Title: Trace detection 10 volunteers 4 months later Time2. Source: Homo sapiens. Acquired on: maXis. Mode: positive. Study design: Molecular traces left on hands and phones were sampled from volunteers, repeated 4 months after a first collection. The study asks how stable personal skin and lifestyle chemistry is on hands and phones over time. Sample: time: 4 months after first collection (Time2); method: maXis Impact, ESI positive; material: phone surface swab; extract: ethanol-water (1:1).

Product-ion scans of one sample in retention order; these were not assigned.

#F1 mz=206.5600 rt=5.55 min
95.084:27
105.034:46
106.035:28
106.053:39
127.038:23
133.052:29
160.109:29
160.990:100
161.998:27
164.980:26
186.040:29
195.049:94
195.935:21
196.046:42
196.124:28
197.015:51
198.016:25
204.051:66

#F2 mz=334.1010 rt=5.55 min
105.034:81
149.062:100
150.060:19
160.995:17
165.136:16
187.029:15
192.107:15
205.085:16
253.154:19
263.098:15
264.164:17
294.973:19
295.093:15
303.109:16
313.173:15
326.151:16
326.680:25
334.096:84

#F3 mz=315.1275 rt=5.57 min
105.034:17
106.086:4
149.061:100
150.065:12
298.310:4

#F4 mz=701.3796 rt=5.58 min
154.083:14
176.068:12
266.109:12
313.216:13
337.105:12
388.220:13
389.262:18
465.325:12
515.323:21
539.315:19
615.358:15
681.368:14
690.368:14
698.390:18
698.420:13
699.380:16
699.432:12
701.375:100

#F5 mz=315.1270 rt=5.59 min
91.056:4
93.075:4
105.035:21
112.940:4
113.090:5
121.100:4
148.077:4
149.061:100
150.062:12
158.978:5
181.087:4
204.108:5
271.135:5
281.241:6
295.239:7
296.289:5
297.295:6
299.256:4

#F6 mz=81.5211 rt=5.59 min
79.017:100
79.517:86

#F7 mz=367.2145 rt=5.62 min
79.079:21
98.104:21
109.098:21
143.106:21
217.133:23
227.068:20
232.131:22
281.149:23
291.137:33
314.185:22
325.700:23
327.095:27
327.657:24
345.162:20
347.236:23
365.181:21
365.259:45
367.211:100

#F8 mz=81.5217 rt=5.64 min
79.017:100
79.053:18

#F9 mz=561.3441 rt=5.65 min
121.099:34
185.077:33
219.067:36
227.127:98
229.121:33
254.048:33
347.162:34
349.193:56
364.217:35
369.171:38
373.226:33
392.194:46
404.704:42
407.218:33
445.267:33
512.416:33
519.292:39
559.325:100

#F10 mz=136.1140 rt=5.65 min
135.104:18
135.940:9
136.067:12
136.113:100

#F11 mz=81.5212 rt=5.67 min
79.019:100

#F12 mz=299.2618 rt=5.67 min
83.084:48
93.071:45
97.096:48
123.115:40
123.130:40
135.094:50
140.125:42
149.138:48
169.132:59
171.142:45
221.155:52
237.039:41
245.070:41
254.125:60
276.171:43
279.174:47
297.292:44
299.259:100

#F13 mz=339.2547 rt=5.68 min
96.081:15
135.110:16
189.112:17
230.141:18
236.121:16
249.844:15
275.195:14
277.221:18
279.193:14
291.189:16
299.142:17
308.144:16
310.230:15
320.162:19
328.202:21
337.108:63
337.241:64
339.251:100

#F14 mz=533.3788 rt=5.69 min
103.054:30
124.088:30
133.082:27
161.133:27
209.172:27
218.146:28
243.127:27
276.137:28
391.219:31
413.350:29
497.346:33
508.263:29
513.374:40
521.031:28
531.254:47
531.308:52
531.318:79
531.364:100

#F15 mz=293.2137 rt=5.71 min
91.062:18
95.050:13
158.106:13
159.113:13
161.067:14
165.823:16
177.118:15
211.134:15
215.182:13
223.137:16
233.115:16
267.175:12
273.161:12
275.200:13
277.182:13
284.161:15
284.285:13
293.212:100

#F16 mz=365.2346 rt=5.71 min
157.039:14
179.076:10
187.160:10
212.092:12
273.109:11
295.682:13
297.179:13
303.047:13
338.185:11
343.203:11
344.177:13
345.196:11
347.177:12
356.217:11
363.226:11
363.264:11
363.401:16
365.232:100

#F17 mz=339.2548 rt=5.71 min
195.136:23
209.155:23
218.129:26
222.180:23
223.098:23
225.049:27
232.147:25
245.088:24
245.120:26
268.106:24
291.205:22
301.148:25
318.124:22
318.181:28
337.103:24
337.193:28
337.234:23
339.253:100

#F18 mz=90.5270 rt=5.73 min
79.018:100
88.023:86
89.024:49

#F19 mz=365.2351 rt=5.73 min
99.083:13
122.103:12
210.123:12
260.246:15
264.081:13
268.191:13
269.134:14
271.001:14
271.162:15
284.171:16
304.070:14
321.148:13
327.197:12
335.686:18
347.174:23
349.212:12
363.253:17
365.232:100

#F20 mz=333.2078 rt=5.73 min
97.098:21
137.000:20
142.988:23
154.063:23
209.115:21
217.116:21
221.107:24
227.207:20
232.120:20
268.240:20
271.145:19
275.082:20
293.165:23
299.255:22
311.138:28
314.672:20
331.147:22
333.204:100

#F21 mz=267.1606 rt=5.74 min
121.098:16
122.101:12
130.999:11
165.085:11
188.090:18
203.030:11
209.074:14
209.191:13
221.190:15
223.095:14
223.136:17
226.104:13
241.222:15
248.126:15
249.149:11
257.144:17
260.131:16
267.158:100

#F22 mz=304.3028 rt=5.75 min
91.055:18
151.054:8
188.139:6
212.237:21
217.189:6
219.097:6
227.110:6
253.148:9
255.150:7
261.120:7
262.153:7
269.212:7
271.077:6
272.152:6
274.146:7
284.164:7
291.171:6
304.302:100

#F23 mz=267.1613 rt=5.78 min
79.895:10
98.990:7
121.100:7
133.066:7
149.133:9
151.076:9
151.181:8
155.043:7
191.176:10
195.137:10
209.161:7
211.123:10
222.156:7
240.203:8
249.184:9
251.205:21
265.136:7
267.158:100

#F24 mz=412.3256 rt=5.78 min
81.067:4
91.055:4
115.077:4
131.106:4
179.071:5
228.162:5
295.124:4
300.197:4
320.260:26
365.239:4
365.757:4
369.229:4
376.326:6
377.334:7
403.200:4
410.258:5
410.372:8
412.321:100

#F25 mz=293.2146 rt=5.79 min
109.098:82
133.103:67
145.104:63
151.108:74
191.082:83
219.179:100
222.121:74
223.127:80
227.123:83
244.155:64
253.085:76
264.158:91
274.146:86
275.129:63
275.206:67
277.215:79
278.128:84
281.069:84

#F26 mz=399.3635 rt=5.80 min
296.296:100
297.298:22
298.302:4
399.360:35

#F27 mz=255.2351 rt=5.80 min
93.069:48
95.089:40
98.104:47
111.086:40
112.086:49
113.100:43
115.077:57
123.117:79
125.094:42
132.958:43
135.125:42
149.133:45
175.082:42
191.156:57
191.925:40
229.010:41
237.222:100
243.117:46

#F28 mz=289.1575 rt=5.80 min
121.098:4
125.092:5
155.045:5
165.047:5
177.026:3
201.097:4
231.117:4
233.095:32
234.094:5
240.153:5
251.101:3
255.243:4
258.016:4
269.118:4
274.159:4
279.154:7
285.108:4
289.155:100

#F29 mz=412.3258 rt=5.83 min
95.086:8
109.067:9
189.115:13
237.131:8
277.219:18
288.126:8
295.230:11
315.142:9
320.256:21
321.258:15
340.211:8
342.145:8
376.308:10
377.323:8
410.253:30
410.401:8
410.761:20
412.320:100

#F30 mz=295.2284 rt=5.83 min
90.089:61
90.977:64
113.102:60
130.999:74
149.094:57
150.014:60
170.125:61
193.029:63
199.166:55
237.110:68
251.233:59
255.244:100
270.291:62
274.162:72
276.156:55
277.222:79
279.195:57
284.130:65
